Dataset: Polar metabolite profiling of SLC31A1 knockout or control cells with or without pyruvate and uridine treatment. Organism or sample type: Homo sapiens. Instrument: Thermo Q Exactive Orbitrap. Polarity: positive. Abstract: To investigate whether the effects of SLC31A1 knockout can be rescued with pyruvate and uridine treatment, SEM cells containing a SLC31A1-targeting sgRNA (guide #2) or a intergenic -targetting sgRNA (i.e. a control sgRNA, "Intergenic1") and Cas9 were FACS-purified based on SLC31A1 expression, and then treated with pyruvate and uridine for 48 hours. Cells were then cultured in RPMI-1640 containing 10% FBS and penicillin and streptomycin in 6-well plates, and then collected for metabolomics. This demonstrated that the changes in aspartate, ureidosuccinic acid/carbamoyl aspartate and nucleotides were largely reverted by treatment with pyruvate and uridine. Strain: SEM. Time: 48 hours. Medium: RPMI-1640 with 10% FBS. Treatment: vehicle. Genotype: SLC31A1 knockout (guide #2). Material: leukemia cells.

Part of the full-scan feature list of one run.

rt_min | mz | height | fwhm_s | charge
5.32 | 139.119 | 6.7e6 | 9 | -
5.32 | 192.087 | 1.4e6 | 38 | 1
5.34 | 120.066 | 6.2e5 | 6 | -
5.39 | 301.048 | 2.3e6 | 27 | -
5.39 | 166.086 | 1.1e6 | 15 | -
5.42 | 132.102 | 1.1e7 | 7 | -
5.42 | 139.119 | 8.2e6 | 18 | -
5.47 | 127.061 | 4.7e5 | 21 | -
5.54 | 204.123 | 2.1e6 | 25 | 1
5.54 | 158.117 | 4.2e5 | 44 | 1
5.61 | 263.076 | 2.1e6 | 30 | 1
5.61 | 245.065 | 9.0e5 | 31 | 1
5.66 | 102.055 | 4.3e6 | 9 | -
5.66 | 86.096 | 2.8e6 | 27 | -
5.69 | 92.110 | 1.4e6 | 27 | -
5.71 | 132.102 | 1.4e7 | 6 | 1
5.71 | 120.065 | 1.1e7 | 13 | -
5.76 | 118.086 | 2.2e7 | 21 | 1
5.76 | 139.119 | 1.0e7 | 10 | -
5.76 | 185.092 | 4.7e6 | 53 | 1
5.76 | 86.096 | 3.7e6 | 7 | 1
5.76 | 231.097 | 1.1e6 | 37 | 1
5.79 | 83.060 | 1.0e6 | 15 | -
5.83 | 102.055 | 1.4e7 | 10 | -
5.83 | 139.119 | 9.9e6 | 6 | -
5.83 | 92.110 | 1.6e6 | 15 | -
5.83 | 143.081 | 8.6e5 | 13 | -
5.91 | 102.055 | 1.8e7 | 4 | -
5.96 | 156.072 | 4.0e6 | 7 | -
5.98 | 516.037 | 6.8e5 | 38 | -
6.06 | 156.072 | 7.1e6 | 6 | 1
6.06 | 203.103 | 5.1e6 | 40 | 1
6.06 | 188.070 | 1.6e6 | 22 | 1
6.06 | 138.076 | 5.9e5 | 40 | -
6.08 | 102.055 | 2.3e7 | 27 | 1
6.08 | 120.065 | 2.0e7 | 37 | -
6.08 | 143.081 | 1.2e6 | 32 | 1
6.08 | 83.060 | 1.2e6 | 70 | -
6.08 | 103.058 | 1.0e6 | 9 | -
6.08 | 119.081 | 7.0e5 | 28 | 1
6.08 | 84.044 | 6.1e5 | 40 | 1
6.10 | 150.058 | 3.0e6 | 27 | 1
6.10 | 138.048 | 2.3e6 | 12 | -
6.10 | 133.032 | 1.3e6 | 25 | 1
6.13 | 83.060 | 1.0e6 | 9 | -
6.13 | 548.010 | 7.1e5 | 29 | 1
6.25 | 141.066 | 4.5e5 | 22 | 1
6.33 | 144.982 | 4.7e5 | 13 | -
6.45 | 134.081 | 7.6e5 | 7 | -
6.60 | 134.081 | 1.2e6 | 18 | 1
6.72 | 156.072 | 1.3e6 | 21 | -
6.75 | 132.102 | 1.1e6 | 19 | -
6.75 | 158.154 | 8.7e5 | 21 | 1
6.75 | 139.119 | 7.7e5 | 27 | -
6.80 | 418.960 | 1.3e6 | 83 | -
6.80 | 203.139 | 5.7e5 | 16 | 1
6.85 | 102.055 | 5.1e6 | 34 | -
6.85 | 121.069 | 8.2e5 | 25 | -
6.85 | 74.096 | 4.5e5 | 15 | -
6.92 | 116.071 | 1.3e7 | 4 | -
6.92 | 222.097 | 7.9e6 | 21 | 1
6.95 | 257.077 | 2.5e6 | 25 | 1
6.95 | 77.091 | 7.3e5 | 12 | -
6.95 | 165.051 | 7.2e5 | 36 | -
6.95 | 273.071 | 6.7e5 | 12 | 1
6.95 | 70.065 | 4.8e5 | 4 | -
6.97 | 122.084 | 5.8e6 | 6 | -
6.97 | 118.086 | 3.6e6 | 10 | 1
6.97 | 124.100 | 2.8e6 | 13 | -
6.97 | 303.081 | 7.3e5 | 36 | 1
6.97 | 230.186 | 5.8e5 | 13 | 1
7.02 | 202.071 | 1.4e6 | 40 | 1
7.04 | 390.119 | 5.1e5 | 31 | -
7.07 | 117.074 | 5.6e6 | 13 | 1
7.09 | 116.071 | 9.8e7 | 19 | 1
7.09 | 122.084 | 1.1e7 | 10 | -
7.09 | 70.065 | 2.4e6 | 15 | 1
7.09 | 74.096 | 8.7e5 | 15 | -
7.09 | 184.060 | 7.5e5 | 36 | -
7.09 | 75.075 | 5.4e5 | 19 | -
7.14 | 118.086 | 2.5e6 | 12 | -
7.14 | 83.060 | 9.8e5 | 13 | -
7.14 | 384.152 | 6.4e5 | 16 | 1
7.14 | 121.081 | 4.3e5 | 16 | -
7.17 | 378.138 | 6.5e6 | 18 | 1
7.17 | 139.050 | 7.0e5 | 25 | -
7.19 | 74.096 | 1.0e6 | 6 | -
7.22 | 275.087 | 2.9e6 | 49 | 1
7.22 | 321.128 | 5.7e5 | 37 | 1
7.27 | 308.133 | 5.1e5 | 45 | 1
7.29 | 382.133 | 1.4e6 | 42 | -
7.29 | 144.982 | 5.1e5 | 71 | -
7.32 | 263.076 | 3.0e7 | 30 | 1
7.32 | 192.108 | 9.1e6 | 16 | -
7.32 | 245.065 | 8.2e6 | 30 | 1
7.32 | 182.081 | 6.3e6 | 15 | 1
7.32 | 145.099 | 1.9e6 | 16 | -
7.32 | 136.076 | 1.8e6 | 13 | 1
7.32 | 221.113 | 1.7e6 | 45 | 1
7.32 | 165.054 | 1.6e6 | 15 | 1
7.32 | 285.057 | 1.3e6 | 33 | 1
7.32 | 130.067 | 8.2e5 | 15 | -
7.32 | 454.176 | 7.6e5 | 15 | 1
7.32 | 227.055 | 5.3e5 | 28 | 1
7.32 | 191.105 | 4.8e5 | 12 | -
7.32 | 123.044 | 4.8e5 | 15 | -
7.32 | 127.076 | 4.2e5 | 16 | -
7.34 | 174.085 | 1.9e6 | 15 | 1
7.34 | 256.093 | 9.0e5 | 25 | 1
7.34 | 262.092 | 8.4e5 | 25 | 1
7.34 | 171.076 | 8.2e5 | 16 | 1
7.34 | 115.039 | 7.1e5 | 28 | -
7.34 | 444.148 | 6.7e5 | 13 | 1
7.37 | 189.087 | 1.9e6 | 15 | 1
7.37 | 225.072 | 4.8e5 | 64 | -
7.39 | 170.092 | 1.1e6 | 45 | -
7.41 | 122.081 | 9.2e5 | 7 | -
7.44 | 102.055 | 4.4e6 | 48 | -
7.46 | 206.102 | 1.1e6 | 15 | 1
7.51 | 117.074 | 1.5e6 | 33 | -
7.51 | 118.086 | 1.3e6 | 13 | -
7.51 | 70.065 | 6.2e5 | 31 | -
7.59 | 162.112 | 7.3e6 | 15 | 1
7.61 | 156.029 | 5.2e5 | 19 | -
7.64 | 274.103 | 9.8e5 | 45 | 1
7.69 | 146.118 | 2.1e6 | 15 | 1
7.71 | 329.060 | 4.5e5 | 15 | 1
7.79 | 252.107 | 9.2e5 | 57 | 1
7.79 | 375.090 | 8.9e5 | 61 | 1
7.81 | 116.071 | 2.1e7 | 6 | -
7.84 | 175.108 | 1.2e6 | 15 | 1
7.89 | 203.066 | 5.2e6 | 15 | 1
7.89 | 185.056 | 1.9e6 | 13 | 1
7.89 | 167.045 | 8.2e5 | 15 | -
7.89 | 137.035 | 6.7e5 | 13 | -
7.91 | 214.071 | 2.1e6 | 15 | 1
7.91 | 276.071 | 8.6e5 | 40 | 1
7.94 | 166.053 | 4.8e6 | 9 | 1
7.94 | 247.092 | 9.8e5 | 36 | 1
7.94 | 198.089 | 6.7e5 | 13 | -
7.94 | 243.047 | 6.6e5 | 24 | 1
7.94 | 172.067 | 6.4e5 | 13 | -
7.96 | 319.004 | 5.4e5 | 18 | -
7.99 | 323.011 | 1.6e6 | 16 | 1
7.99 | 298.093 | 5.7e5 | 12 | -
7.99 | 303.048 | 5.0e5 | 12 | -
7.99 | 472.109 | 4.7e5 | 12 | -
8.01 | 247.057 | 5.8e6 | 12 | 1
8.01 | 232.081 | 2.5e6 | 31 | -
8.01 | 204.086 | 1.5e6 | 28 | 1
8.01 | 104.071 | 8.1e5 | 64 | -
8.01 | 173.056 | 5.5e5 | 70 | -
8.04 | 192.050 | 4.8e7 | 22 | 1
8.04 | 212.095 | 2.5e6 | 116 | 1
8.04 | 236.076 | 1.9e6 | 16 | 1
8.04 | 202.035 | 1.2e6 | 13 | -
8.04 | 438.099 | 1.1e6 | 10 | 1
8.04 | 357.080 | 1.1e6 | 22 | 1
8.04 | 269.039 | 9.6e5 | 13 | -
8.04 | 217.082 | 9.5e5 | 13 | 1
8.04 | 392.117 | 6.0e5 | 28 | 1
8.04 | 215.055 | 5.0e5 | 28 | -
8.04 | 178.071 | 4.7e5 | 33 | -
8.04 | 244.081 | 4.6e5 | 16 | -
8.06 | 713.061 | 1.6e6 | 12 | -
8.06 | 715.058 | 1.3e6 | 9 | -
8.06 | 711.064 | 1.3e6 | 12 | 1
8.06 | 174.040 | 1.0e6 | 25 | -
8.06 | 717.055 | 8.1e5 | 12 | -
8.06 | 709.067 | 7.4e5 | 10 | -
8.06 | 251.095 | 5.2e5 | 36 | -
8.06 | 248.076 | 5.2e5 | 52 | 1
8.06 | 338.049 | 5.0e5 | 12 | -
8.06 | 340.046 | 4.4e5 | 9 | -
8.09 | 397.072 | 1.4e6 | 18 | 1
8.09 | 230.027 | 6.9e5 | 64 | -
8.14 | 250.092 | 5.3e6 | 34 | -
8.14 | 220.081 | 8.3e5 | 52 | 1
8.14 | 166.071 | 6.0e5 | 31 | -
8.14 | 164.055 | 6.0e5 | 52 | -
8.14 | 235.092 | 5.1e5 | 16 | -
8.14 | 232.043 | 4.5e5 | 22 | -
8.16 | 294.081 | 1.8e6 | 36 | -
8.16 | 171.113 | 6.8e5 | 245 | -
8.16 | 319.076 | 6.3e5 | 13 | 1
8.16 | 234.097 | 5.0e5 | 97 | -
8.24 | 277.102 | 4.6e5 | 18 | -
8.26 | 291.068 | 6.9e5 | 18 | 1
8.26 | 141.999 | 6.6e5 | 16 | -
8.26 | 332.074 | 5.7e5 | 10 | -
8.29 | 219.097 | 2.8e6 | 17 | 1
8.29 | 247.140 | 6.0e5 | 17 | 1
8.31 | 231.097 | 7.2e5 | 37 | 1
8.31 | 265.103 | 4.5e5 | 28 | -
8.34 | 132.065 | 1.7e6 | 6 | -
8.39 | 415.083 | 7.9e5 | 15 | 1
8.41 | 233.077 | 2.1e6 | 13 | 1
8.41 | 215.066 | 4.9e5 | 15 | -
8.44 | 120.065 | 1.1e7 | 13 | 1
8.44 | 74.060 | 8.2e5 | 9 | -
